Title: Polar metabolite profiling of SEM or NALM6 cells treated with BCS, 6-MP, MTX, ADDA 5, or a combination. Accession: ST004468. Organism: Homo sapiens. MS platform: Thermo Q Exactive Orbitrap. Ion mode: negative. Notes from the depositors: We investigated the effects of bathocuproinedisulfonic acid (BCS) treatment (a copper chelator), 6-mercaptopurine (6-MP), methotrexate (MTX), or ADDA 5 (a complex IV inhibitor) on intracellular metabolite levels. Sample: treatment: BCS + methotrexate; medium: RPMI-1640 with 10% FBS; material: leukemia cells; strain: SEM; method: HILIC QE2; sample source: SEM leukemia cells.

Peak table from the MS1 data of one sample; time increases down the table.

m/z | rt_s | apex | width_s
652.791 | 1129 | 2.9e6 | 26
312.914 | 1129 | 2.4e6 | 31
416.900 | 1129 | 1.9e6 | 29
897.708 | 1129 | 1.8e6 | 23
950.691 | 1129 | 8.7e5 | 22
686.280 | 1129 | 8.2e5 | 18
931.696 | 1129 | 8.0e5 | 25
362.891 | 1129 | 6.6e5 | 29
400.890 | 1129 | 5.1e5 | 25
402.884 | 1129 | 4.2e5 | 26
696.774 | 1129 | 3.9e5 | 7
484.851 | 1129 | 3.2e5 | 23
134.975 | 1129 | 2.7e5 | 23
803.073 | 1129 | 2.7e5 | 9
91.638 | 1129 | 2.5e5 | 22
527.331 | 1129 | 2.4e5 | 16
311.939 | 1129 | 2.1e5 | 13
271.946 | 1129 | 2.1e5 | 12
453.850 | 1130 | 2.3e6 | 22
683.443 | 1130 | 4.3e5 | 22
420.864 | 1130 | 3.5e5 | 22
401.081 | 1130 | 2.2e5 | 11
694.762 | 1130 | 2.1e5 | 17
844.727 | 1130 | 2.4e6 | 23
441.864 | 1130 | 2.0e6 | 28
162.968 | 1130 | 1.1e6 | 36
295.405 | 1130 | 8.9e5 | 25
171.962 | 1130 | 8.7e5 | 38
270.929 | 1130 | 7.7e5 | 30
400.896 | 1130 | 6.7e5 | 27
334.917 | 1130 | 5.5e5 | 30
878.214 | 1130 | 5.2e5 | 20
163.016 | 1130 | 4.9e5 | 17
288.888 | 1130 | 4.4e5 | 26
383.889 | 1130 | 3.4e5 | 17
122.974 | 1130 | 3.2e5 | 32
440.892 | 1130 | 2.8e5 | 26
99.006 | 1130 | 2.4e5 | 23
789.741 | 1130 | 2.3e5 | 9
779.764 | 1130 | 2.2e5 | 10
335.059 | 1130 | 2.2e5 | 21
164.965 | 1132 | 1.3e6 | 38
838.061 | 1132 | 1.1e6 | 14
80.965 | 1132 | 5.6e5 | 14
732.094 | 1132 | 5.2e5 | 22
123.972 | 1132 | 5.1e5 | 36
124.973 | 1132 | 4.2e5 | 38
229.024 | 1132 | 3.9e5 | 10
211.954 | 1132 | 3.6e5 | 33
726.778 | 1132 | 3.0e5 | 9
402.372 | 1132 | 3.0e5 | 8
188.931 | 1132 | 2.9e5 | 12
315.402 | 1132 | 2.8e5 | 23
481.888 | 1132 | 2.2e5 | 25
408.884 | 1132 | 2.1e5 | 18
628.830 | 1132 | 2.0e5 | 25
123.005 | 1132 | 2.0e5 | 23
567.831 | 1133 | 2.1e5 | 19
825.229 | 1133 | 6.3e5 | 23
873.382 | 1133 | 5.5e5 | 19
772.750 | 1133 | 4.0e5 | 20
944.026 | 1133 | 2.8e5 | 14
246.943 | 1133 | 2.6e5 | 14
661.774 | 1133 | 2.5e5 | 6
454.853 | 1133 | 2.2e5 | 21
400.833 | 1133 | 2.1e5 | 13
580.814 | 1134 | 3.5e5 | 16
270.942 | 1134 | 2.8e6 | 33
277.925 | 1134 | 1.6e6 | 31
309.951 | 1134 | 1.3e6 | 26
189.944 | 1134 | 1.1e6 | 33
162.954 | 1134 | 8.5e5 | 19
237.933 | 1134 | 7.8e5 | 26
228.920 | 1134 | 7.5e5 | 7
228.942 | 1134 | 7.2e5 | 15
272.922 | 1134 | 4.9e5 | 26
185.977 | 1134 | 4.7e5 | 35
335.398 | 1134 | 2.8e5 | 17
243.979 | 1134 | 2.3e5 | 22
162.906 | 1136 | 4.5e5 | 9
228.840 | 1136 | 3.4e5 | 11
294.768 | 1136 | 2.1e5 | 15
369.386 | 1136 | 2.0e5 | 2
184.969 | 1137 | 9.0e5 | 41
162.969 | 1137 | 8.4e5 | 17
228.948 | 1137 | 2.7e5 | 10
898.209 | 1137 | 2.3e5 | 16
162.971 | 1139 | 2.7e5 | 12
188.931 | 1139 | 2.5e5 | 9
228.923 | 1140 | 5.4e5 | 4
334.880 | 1140 | 2.8e5 | 10
162.955 | 1142 | 5.8e5 | 15
228.843 | 1142 | 2.2e5 | 3
162.955 | 1146 | 4.7e5 | 9
228.942 | 1146 | 3.7e5 | 4
99.009 | 1150 | 2.0e5 | 30
673.769 | 1155 | 2.1e5 | 9
693.765 | 1155 | 2.4e5 | 6
640.782 | 1156 | 2.6e5 | 7
840.704 | 1156 | 3.9e5 | 7
